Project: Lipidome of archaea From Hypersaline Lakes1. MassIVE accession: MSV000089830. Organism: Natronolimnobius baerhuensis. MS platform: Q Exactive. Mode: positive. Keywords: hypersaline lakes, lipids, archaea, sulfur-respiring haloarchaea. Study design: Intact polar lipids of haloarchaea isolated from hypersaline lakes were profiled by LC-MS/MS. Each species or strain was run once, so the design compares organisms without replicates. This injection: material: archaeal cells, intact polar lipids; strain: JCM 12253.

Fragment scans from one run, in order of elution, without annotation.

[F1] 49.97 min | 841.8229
(62.9741 : 5) (88.0762 : 100) (89.0797 : 11) (113.0380 : 5) (325.9258 : 5) (509.1646 : 6) (555.1809 : 5) (582.9081 : 5) (712.5438 : 8)

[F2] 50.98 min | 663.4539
(57.0707 : 4) (110.8578 : 2) (110.8851 : 3) (131.8542 : 3) (167.8754 : 2) (244.9124 : 2) (320.8908 : 3) (439.2025 : 18) (442.9200 : 3) (495.2662 : 100) (551.3280 : 73) (606.6476 : 2) (607.3906 : 71) (638.9561 : 2) (663.4536 : 71)

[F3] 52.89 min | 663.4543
(57.0039 : 2) (57.0709 : 4) (66.9963 : 2) (79.0161 : 2) (249.2804 : 2) (265.9459 : 2) (308.9718 : 4) (383.1402 : 3) (439.2025 : 21) (442.9315 : 2) (473.8342 : 2) (495.2655 : 100) (551.3291 : 70) (607.3908 : 76) (637.7391 : 3) (663.4524 : 59)

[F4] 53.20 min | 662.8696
(242.7611 : 5) (280.2948 : 5) (280.9059 : 5) (280.9397 : 10) (281.9109 : 12) (294.9198 : 14) (308.9717 : 14) (322.9514 : 17) (397.8682 : 6) (411.9216 : 14) (425.8989 : 18) (439.2034 : 18) (439.9487 : 7) (485.9201 : 12) (495.2664 : 100) (526.7294 : 5) (532.7460 : 6) (551.3275 : 81) (570.5357 : 6) (607.3032 : 7) (607.3920 : 62) (638.9144 : 7)

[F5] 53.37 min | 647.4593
(61.0696 : 6) (89.0401 : 6) (122.0150 : 6) (181.7980 : 7) (197.0304 : 6) (227.9204 : 6) (338.3416 : 12) (405.0357 : 7) (558.6719 : 7) (575.7114 : 7) (647.4587 : 100)

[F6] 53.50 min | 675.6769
(57.0707 : 5) (70.9625 : 5) (74.0576 : 4) (80.0122 : 6) (110.8720 : 6) (191.1204 : 6) (303.3029 : 8) (321.3144 : 16) (338.3418 : 100) (443.2770 : 6) (443.4792 : 8) (460.4573 : 5)

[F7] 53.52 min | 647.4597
(67.0416 : 6) (86.0433 : 7) (131.9196 : 7) (176.0802 : 7) (325.3074 : 8) (325.8956 : 10) (441.2886 : 15) (477.3250 : 8) (638.8941 : 8) (639.2074 : 9) (647.4573 : 100)

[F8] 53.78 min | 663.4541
(56.9565 : 2) (66.8839 : 2) (70.9308 : 3) (70.9695 : 2) (197.0467 : 2) (278.8761 : 3) (322.9507 : 4) (325.3305 : 2) (341.7997 : 2) (383.1425 : 3) (425.8993 : 4) (439.2032 : 15) (443.0010 : 3) (485.9220 : 3) (495.2650 : 100) (551.2471 : 5) (551.3286 : 76) (607.3907 : 66) (663.4521 : 65)

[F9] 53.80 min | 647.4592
(51.0224 : 7) (59.0627 : 6) (93.9979 : 7) (197.0516 : 6) (197.1292 : 8) (213.0516 : 7) (286.2537 : 7) (302.1327 : 8) (310.3105 : 8) (347.1760 : 10) (372.4247 : 8) (441.2885 : 13) (493.9728 : 7) (499.2033 : 7) (647.4577 : 100)

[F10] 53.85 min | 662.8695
(110.9331 : 6) (197.0125 : 6) (280.9053 : 7) (280.9398 : 11) (281.9125 : 11) (294.9200 : 24) (308.9717 : 14) (322.9513 : 20) (353.8432 : 11) (384.8609 : 7) (397.8678 : 7) (411.9208 : 16) (425.8989 : 19) (439.2032 : 17) (439.9521 : 8) (443.5063 : 7) (443.9066 : 9) (485.9234 : 12) (495.2661 : 100) (551.3293 : 75) (607.3906 : 74) (658.7704 : 6)

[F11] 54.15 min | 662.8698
(61.9394 : 7) (110.8596 : 10) (161.9948 : 9) (268.9007 : 8) (272.8345 : 7) (280.9056 : 10) (280.9388 : 15) (281.9119 : 13) (294.9198 : 25) (308.9722 : 22) (322.9515 : 19) (411.9198 : 13) (425.8991 : 31) (439.2017 : 19) (443.2305 : 10) (443.4854 : 10) (481.1202 : 9) (485.9189 : 22) (495.2663 : 100) (551.3276 : 95) (607.3900 : 85)

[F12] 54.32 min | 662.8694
(71.0784 : 7) (197.0637 : 8) (246.2059 : 7) (249.7176 : 8) (268.9043 : 10) (280.9043 : 7) (280.9398 : 17) (281.9104 : 10) (294.9193 : 21) (308.9716 : 21) (322.9508 : 30) (353.8401 : 9) (363.0624 : 7) (411.9179 : 9) (425.8969 : 24) (439.2032 : 24) (439.9546 : 9) (443.9107 : 10) (485.9213 : 18) (495.2651 : 100) (551.3285 : 92) (607.3901 : 79)

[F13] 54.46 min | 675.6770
(60.0806 : 5) (71.0027 : 5) (112.9781 : 5) (131.8468 : 7) (197.0879 : 7) (303.3033 : 8) (321.3146 : 11) (338.3418 : 100) (442.1256 : 6) (442.9325 : 6) (443.1600 : 6) (636.1771 : 5) (638.1064 : 8) (638.9495 : 7)

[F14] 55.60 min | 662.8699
(70.9265 : 6) (131.8703 : 5) (137.0350 : 5) (145.0343 : 6) (197.0037 : 7) (268.9034 : 8) (280.9394 : 10) (281.9135 : 5) (294.9197 : 19) (308.9711 : 12) (322.9508 : 12) (353.8417 : 11) (371.8544 : 8) (397.8686 : 10) (425.8986 : 17) (439.2039 : 15) (443.9077 : 8) (485.9192 : 11) (495.2649 : 100) (551.3281 : 67) (600.3065 : 6) (607.3906 : 55)

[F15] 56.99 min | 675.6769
(57.0706 : 5) (83.0859 : 7) (113.1422 : 5) (117.8959 : 4) (229.8435 : 6) (285.9380 : 5) (303.3042 : 11) (312.9528 : 5) (321.3149 : 10) (325.7697 : 7) (338.3419 : 100) (338.3817 : 9) (373.1842 : 5) (429.2051 : 6) (444.0611 : 6)

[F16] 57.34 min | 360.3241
(57.0707 : 3) (71.0864 : 4) (272.3332 : 4) (290.0095 : 3) (325.7126 : 3) (325.9822 : 3) (326.1205 : 3) (342.3071 : 14) (360.3235 : 100)

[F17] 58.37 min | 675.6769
(110.8878 : 6) (282.1911 : 6) (303.3048 : 11) (321.3146 : 17) (338.3414 : 100) (637.9927 : 6)

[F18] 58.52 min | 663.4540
(57.0709 : 5) (70.9939 : 3) (132.0124 : 3) (162.9666 : 3) (165.1773 : 2) (174.0690 : 2) (177.1915 : 2) (211.1066 : 2) (242.2010 : 2) (322.9495 : 3) (325.8628 : 3) (332.8477 : 3) (365.2991 : 3) (439.2026 : 25) (485.9201 : 3) (495.2658 : 100) (551.3280 : 73) (607.3902 : 74) (663.4539 : 70)

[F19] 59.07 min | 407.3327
(53.0122 : 5) (196.9924 : 6) (249.0352 : 7) (327.0685 : 6) (361.3268 : 45) (407.3313 : 100)

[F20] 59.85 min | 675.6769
(50.0254 : 4) (52.9031 : 4) (97.1018 : 7) (188.8474 : 5) (261.1876 : 5) (303.3066 : 12) (321.3157 : 14) (338.3409 : 100) (419.3713 : 6) (544.0352 : 6)

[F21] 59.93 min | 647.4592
(87.9403 : 6) (112.9620 : 6) (121.0758 : 6) (338.3404 : 10) (432.9691 : 8) (472.6579 : 7) (496.6077 : 6) (647.4583 : 100)

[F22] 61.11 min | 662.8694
(100.8624 : 6) (150.0791 : 6) (177.9115 : 6) (254.9237 : 8) (280.9392 : 12) (281.9117 : 9) (294.9191 : 21) (308.9725 : 14) (313.3369 : 6) (322.9539 : 12) (332.0888 : 7) (420.9932 : 8) (425.8989 : 24) (439.2035 : 21) (443.9049 : 7) (485.9198 : 9) (495.2646 : 100) (551.3286 : 71) (607.3918 : 76)

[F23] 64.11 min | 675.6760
(97.1017 : 8) (131.8823 : 7) (201.9746 : 6) (249.1483 : 6) (303.3061 : 11) (315.7772 : 6) (321.3163 : 16) (338.3410 : 100) (443.2124 : 7) (451.3779 : 8) (529.9678 : 6) (638.1417 : 6) (641.2993 : 7)

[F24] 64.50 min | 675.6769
(96.0213 : 5) (97.1017 : 5) (110.8724 : 5) (197.0279 : 5) (197.0904 : 6) (303.3060 : 10) (321.3145 : 16) (338.3415 : 100) (421.0181 : 6) (555.2960 : 7) (637.8183 : 6)

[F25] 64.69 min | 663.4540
(70.9278 : 2) (110.9710 : 2) (129.0038 : 3) (439.2034 : 21) (495.2654 : 100) (495.3385 : 5) (551.3284 : 73) (607.3902 : 72) (663.4532 : 73)

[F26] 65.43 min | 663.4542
(110.8434 : 2) (110.8967 : 3) (132.1742 : 3) (133.9344 : 3) (197.0799 : 3) (197.1443 : 4) (254.9205 : 3) (325.8296 : 4) (383.1364 : 3) (421.9241 : 3) (423.4710 : 3) (439.2033 : 23) (495.2660 : 100) (551.3282 : 66) (607.3907 : 72) (612.3889 : 3) (649.1059 : 3) (663.4523 : 61)

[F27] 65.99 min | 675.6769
(66.0477 : 4) (97.1020 : 6) (105.9765 : 4) (321.3154 : 15) (338.3414 : 100) (491.4739 : 6) (602.1540 : 5) (635.3683 : 6)

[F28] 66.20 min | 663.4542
(57.0708 : 3) (383.1370 : 3) (439.2051 : 20) (484.0158 : 3) (495.2652 : 100) (550.5452 : 3) (551.3284 : 79) (607.3917 : 61) (663.4524 : 64)

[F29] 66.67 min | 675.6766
(51.9069 : 4) (83.0862 : 10) (90.9375 : 5) (90.9828 : 5) (131.9420 : 8) (249.2915 : 7) (285.1297 : 6) (299.2533 : 7) (303.3047 : 8) (321.3138 : 16) (338.3414 : 100)

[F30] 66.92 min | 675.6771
(83.0859 : 5) (97.1022 : 8) (208.2382 : 6) (218.1836 : 7) (249.2743 : 7) (294.8429 : 6) (321.3143 : 21) (338.3418 : 100) (443.1455 : 8) (559.0019 : 6)

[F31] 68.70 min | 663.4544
(57.0709 : 4) (70.9442 : 3) (97.9311 : 3) (98.0868 : 3) (325.9000 : 4) (439.2036 : 25) (495.2647 : 100) (495.3382 : 5) (505.7888 : 3) (551.3289 : 82) (607.3915 : 69) (638.4833 : 3) (663.4524 : 59)

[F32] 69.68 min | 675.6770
(110.8772 : 6) (197.1051 : 6) (303.3033 : 13) (317.3242 : 6) (321.3161 : 16) (325.7354 : 8) (338.3414 : 100) (417.7920 : 6) (638.5795 : 8)

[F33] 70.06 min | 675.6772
(53.8980 : 5) (73.0829 : 5) (74.9220 : 6) (97.1014 : 15) (110.8438 : 7) (168.1892 : 6) (303.3050 : 9) (321.3142 : 16) (325.6731 : 8) (338.3413 : 100) (605.8237 : 8)

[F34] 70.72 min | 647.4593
(56.0499 : 6) (57.0708 : 6) (64.0432 : 6) (67.9621 : 6) (87.1078 : 7) (131.9821 : 8) (152.0777 : 7) (223.1431 : 6) (310.3099 : 9) (325.7773 : 12) (338.3413 : 12) (374.2227 : 8) (443.4765 : 9) (638.2839 : 9) (647.4586 : 100)

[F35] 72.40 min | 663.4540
(57.0707 : 5) (70.9761 : 2) (70.9858 : 2) (70.9902 : 2) (101.9202 : 3) (183.8099 : 3) (197.0271 : 2) (197.0878 : 3) (265.0704 : 2) (439.2031 : 21) (495.2653 : 100) (496.5259 : 3) (551.3282 : 73) (607.3909 : 73) (639.5496 : 3) (663.4531 : 63)

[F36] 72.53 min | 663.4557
(57.0709 : 4) (87.8993 : 3) (120.1600 : 3) (197.1454 : 3) (364.1086 : 3) (383.1434 : 4) (386.0346 : 2) (397.1790 : 2) (439.2039 : 18) (495.2656 : 100) (551.2468 : 5) (551.3279 : 74) (606.0270 : 3) (607.3905 : 60) (663.4537 : 66)

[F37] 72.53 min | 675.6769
(70.9360 : 7) (97.1015 : 7) (103.0895 : 5) (110.8740 : 7) (110.9590 : 7) (184.9234 : 6) (197.1389 : 9) (242.0838 : 6) (249.2460 : 6) (303.3053 : 8) (321.3149 : 17) (325.6689 : 5) (338.3411 : 100) (443.0143 : 6) (520.7742 : 6) (579.5433 : 6)

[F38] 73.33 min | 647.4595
(51.0278 : 6) (52.9956 : 5) (53.9603 : 6) (63.8927 : 5) (70.9740 : 7) (110.9146 : 6) (119.0636 : 7) (131.9311 : 8) (325.7014 : 9) (326.1281 : 7) (334.0192 : 7) (443.1002 : 7) (443.2869 : 7) (443.5244 : 10) (638.3635 : 11) (647.4595 : 100)

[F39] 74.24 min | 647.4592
(60.0208 : 5) (110.9050 : 8) (131.8432 : 7) (197.1936 : 8) (325.7371 : 6) (325.8984 : 8) (326.1905 : 7) (336.8644 : 6) (338.3443 : 8) (367.7137 : 6) (412.3680 : 7) (441.2899 : 8) (443.8140 : 10) (443.8694 : 7) (637.7226 : 7) (647.4572 : 100)

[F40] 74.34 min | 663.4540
(57.0707 : 5) (70.9888 : 3) (122.8455 : 2) (159.9064 : 3) (189.0440 : 2) (197.1225 : 2) (270.2128 : 3) (282.2899 : 3) (388.8288 : 2) (439.2043 : 20) (443.1844 : 3) (443.9051 : 3) (495.2654 : 100) (551.3288 : 69) (569.4109 : 3) (569.5014 : 3) (596.6122 : 3) (602.2682 : 3) (607.3912 : 65) (638.5715 : 3) (639.9797 : 2) (663.4533 : 61)

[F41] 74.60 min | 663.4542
(70.9704 : 3) (95.9431 : 2) (110.8447 : 3) (217.9029 : 3) (249.2114 : 3) (256.3167 : 2) (294.2773 : 3) (326.1809 : 3) (357.7453 : 3) (414.9759 : 3) (425.9025 : 3) (439.2044 : 22) (443.1614 : 3) (495.2653 : 100) (498.9505 : 3) (551.3286 : 71) (607.3914 : 68) (638.0759 : 3) (663.4536 : 68)

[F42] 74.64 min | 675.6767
(70.9789 : 5) (97.1020 : 9) (131.9479 : 7) (249.2435 : 7) (277.7568 : 7) (303.3057 : 11) (321.3159 : 22) (325.9582 : 7) (338.3412 : 100) (638.7219 : 7) (638.8333 : 8)

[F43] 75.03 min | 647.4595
(132.0156 : 6) (248.2230 : 7) (249.1140 : 6) (260.1255 : 6) (325.9662 : 9) (376.8636 : 7) (441.2924 : 7) (591.3942 : 9) (639.0050 : 8) (647.4580 : 100)

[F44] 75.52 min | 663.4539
(71.9489 : 2) (102.0187 : 2) (131.9579 : 3) (150.8212 : 3) (249.3161 : 3) (256.8633 : 3) (325.8356 : 3) (439.2028 : 20) (495.2653 : 100) (551.3276 : 84) (607.3909 : 65) (663.4531 : 71)

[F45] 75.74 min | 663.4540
(58.9373 : 2) (76.9921 : 3) (132.0049 : 4) (163.9559 : 3) (178.1235 : 3) (325.2691 : 3) (425.8949 : 3) (439.2027 : 24) (495.1977 : 6) (495.2657 : 100) (551.3283 : 76) (607.3915 : 68) (663.4518 : 78)

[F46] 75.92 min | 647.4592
(57.0706 : 6) (65.0068 : 5) (110.8721 : 8) (144.0088 : 6) (201.1930 : 7) (310.3108 : 7) (325.6631 : 7) (325.9585 : 10) (326.0887 : 8) (347.1775 : 7) (443.7202 : 7) (634.9730 : 8) (637.5433 : 11) (638.3495 : 10) (639.0799 : 8) (647.4578 : 100)

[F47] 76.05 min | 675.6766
(55.9253 : 5) (70.9854 : 5) (105.9536 : 5) (107.9885 : 5) (196.9621 : 6) (262.8533 : 6) (277.9460 : 5) (303.3021 : 13) (321.3156 : 14) (338.3418 : 100) (523.8740 : 6) (524.6049 : 7) (638.3852 : 7)

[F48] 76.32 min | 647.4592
(51.9100 : 6) (61.8911 : 7) (70.9782 : 7) (70.9925 : 7) (119.1290 : 8) (121.9194 : 6) (197.0371 : 9) (197.1025 : 9) (197.2360 : 8) (221.9895 : 7) (325.8594 : 12) (325.9977 : 8) (382.2777 : 7) (523.3394 : 7) (587.8643 : 8) (638.8170 : 10) (647.4589 : 100)

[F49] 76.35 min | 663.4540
(70.9686 : 3) (90.0144 : 3) (110.8467 : 3) (131.9943 : 3) (192.0602 : 3) (249.2529 : 3) (337.1103 : 3) (338.6607 : 3) (372.9992 : 3) (389.0024 : 3) (439.2034 : 25) (443.2736 : 4) (495.2652 : 100) (495.3388 : 5) (551.3287 : 83) (607.3911 : 72) (638.2662 : 3) (638.7258 : 4) (663.4540 : 66)

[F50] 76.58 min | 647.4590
(70.9462 : 5) (70.9747 : 8) (70.9966 : 6) (97.8714 : 5) (132.0263 : 7) (174.1717 : 5) (174.1866 : 6) (187.8946 : 6) (322.9948 : 6) (335.1310 : 7) (342.2613 : 6) (392.7337 : 7) (441.2913 : 8) (504.3840 : 6) (638.3150 : 11) (647.4571 : 100)

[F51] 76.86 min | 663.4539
(57.0707 : 4) (326.1263 : 3) (439.2018 : 23) (444.0004 : 3) (495.2657 : 100) (551.3286 : 67) (607.3905 : 73) (637.9478 : 4) (638.3868 : 3) (663.4537 : 70)

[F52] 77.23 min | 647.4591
(69.0525 : 7) (70.9561 : 6) (70.9764 : 7) (110.9179 : 8) (131.9420 : 9) (197.0510 : 10) (210.0428 : 7) (233.0138 : 7) (249.9668 : 7) (296.3115 : 8) (310.3113 : 8) (338.3412 : 8) (443.4355 : 10) (513.2888 : 7) (637.4237 : 8) (638.6172 : 11) (639.0532 : 9) (647.4587 : 100)

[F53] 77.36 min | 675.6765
(58.8881 : 4) (70.9692 : 4) (92.8649 : 6) (95.0861 : 7) (110.9548 : 6) (197.1472 : 7) (303.3059 : 10) (321.3143 : 10) (326.2370 : 7) (338.3414 : 100) (589.2579 : 6) (591.6152 : 6)

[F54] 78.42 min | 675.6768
(71.0108 : 6) (111.0133 : 5) (235.9194 : 5) (303.3014 : 8) (321.3141 : 12) (338.3417 : 100) (443.8009 : 5) (457.1913 : 5) (504.2840 : 6) (517.7232 : 6) (546.8617 : 5) (606.4679 : 5)

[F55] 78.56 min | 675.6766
(70.9941 : 5) (71.0082 : 6) (97.9513 : 5) (110.9207 : 6) (131.9780 : 7) (197.1051 : 6) (321.3150 : 13) (338.3412 : 100) (454.9836 : 8) (610.1391 : 6) (638.4499 : 6) (638.8351 : 8)

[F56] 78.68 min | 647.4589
(59.0203 : 5) (75.0067 : 5) (83.9735 : 6) (131.9381 : 9) (131.9709 : 10) (146.1183 : 6) (273.3218 : 7) (274.7997 : 7) (279.2453 : 7) (338.3409 : 12) (454.7537 : 7) (637.9622 : 9) (647.4586 : 100)

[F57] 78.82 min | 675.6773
(64.9925 : 6) (110.8526 : 5) (110.9363 : 8) (125.1317 : 6) (128.1448 : 6) (130.0922 : 6) (197.0886 : 5) (303.3060 : 15) (321.3154 : 12) (325.9692 : 6) (338.3416 : 100) (443.2751 : 8) (543.3497 : 6) (613.2990 : 7) (638.3492 : 7)
